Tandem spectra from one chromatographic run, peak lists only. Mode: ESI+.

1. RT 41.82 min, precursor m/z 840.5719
strong (>30%): 822.629 655.755
medium (5-30%): 806.827 437.351 823.653 660.522 804.670 753.667 806.018 739.657 184.043 782.610 781.837 438.344 755.629 641.625
weak (<5%): 207.956 527.755 797.641 777.610 742.783 780.771

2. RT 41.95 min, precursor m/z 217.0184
strong (>30%): 199.182 173.146 157.084 155.102
medium (5-30%): 158.050 115.154 97.121 111.139 187.070
weak (<5%): 129.971 197.165 147.166

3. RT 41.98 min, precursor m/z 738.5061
strong (>30%): 375.200 720.646 597.536 515.465
medium (5-30%): 364.267 446.384 638.578 640.539 498.367 313.337 279.297 721.732
weak (<5%): 309.200 703.486 695.580 593.530 463.391 678.385 462.380 480.385 373.298 679.492

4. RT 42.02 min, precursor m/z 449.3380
strong (>30%): 431.466
medium (5-30%): 329.275 391.267 413.479 432.373 383.446 293.249 433.348 219.054 405.920 361.441 414.367 389.358
weak (<5%): 123.067 371.344 161.041 165.167 378.215 375.296 440.891 393.352 237.244

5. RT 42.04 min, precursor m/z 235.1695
strong (>30%): 217.132 193.044 179.055 218.153
medium (5-30%): 189.121 175.117 138.023 128.946 207.104 194.034 130.877 177.095 180.212 176.173 113.041 68.981 199.187 205.167 137.015 99.087 111.085
weak (<5%): 208.808

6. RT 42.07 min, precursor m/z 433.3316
strong (>30%): 275.049 289.162 141.036 127.027 85.050 307.173
medium (5-30%): 293.166 99.061 148.902
weak (<5%): 320.958 166.961 286.895

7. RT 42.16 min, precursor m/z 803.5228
strong (>30%): 339.290 184.074
medium (5-30%): 385.275 311.240 293.227 662.483 155.010 536.381 185.077 465.240 269.227 273.834 771.944 173.144 293.841 136.927 234.063
weak (<5%): 306.698 194.837

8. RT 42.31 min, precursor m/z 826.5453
strong (>30%): 184.074
medium (5-30%): 222.014 627.531 780.460 605.549
weak (<5%): 620.174 702.014 184.207 646.286 466.510 450.530

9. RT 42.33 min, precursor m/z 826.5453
strong (>30%): 627.666 808.584 826.543 792.661
medium (5-30%): 725.574 780.545 641.759 728.704 488.354 767.593 739.568 726.661 221.992 184.010 605.527 685.501 606.583 790.587 741.567 645.544
weak (<5%): 783.098 768.570

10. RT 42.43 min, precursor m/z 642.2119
strong (>30%): 593.157 371.073 355.089
medium (5-30%): 625.539 445.147 624.608 314.357 223.061 393.320 591.873 578.913 577.249 495.551
weak (<5%): 582.423 557.850 596.255 599.078 606.786 576.601 583.294 207.075 425.357

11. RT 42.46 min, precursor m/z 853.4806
strong (>30%): 286.979
medium (5-30%): 835.545 819.663
weak (<5%): 768.653 766.559 597.366

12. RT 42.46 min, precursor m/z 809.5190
strong (>30%): 184.074
medium (5-30%): 185.078
weak (<5%): 217.937 657.361 519.703 171.199 376.091 153.024 122.028 701.005 561.909

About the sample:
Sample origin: Homo sapiens
Instrument: LTQ Orbitrap Velos
This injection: method: lipidomics, positive mode; material: Calu-3 2B4 cells; time: 0 hours; treatment: icMERS-CoV infection
Title: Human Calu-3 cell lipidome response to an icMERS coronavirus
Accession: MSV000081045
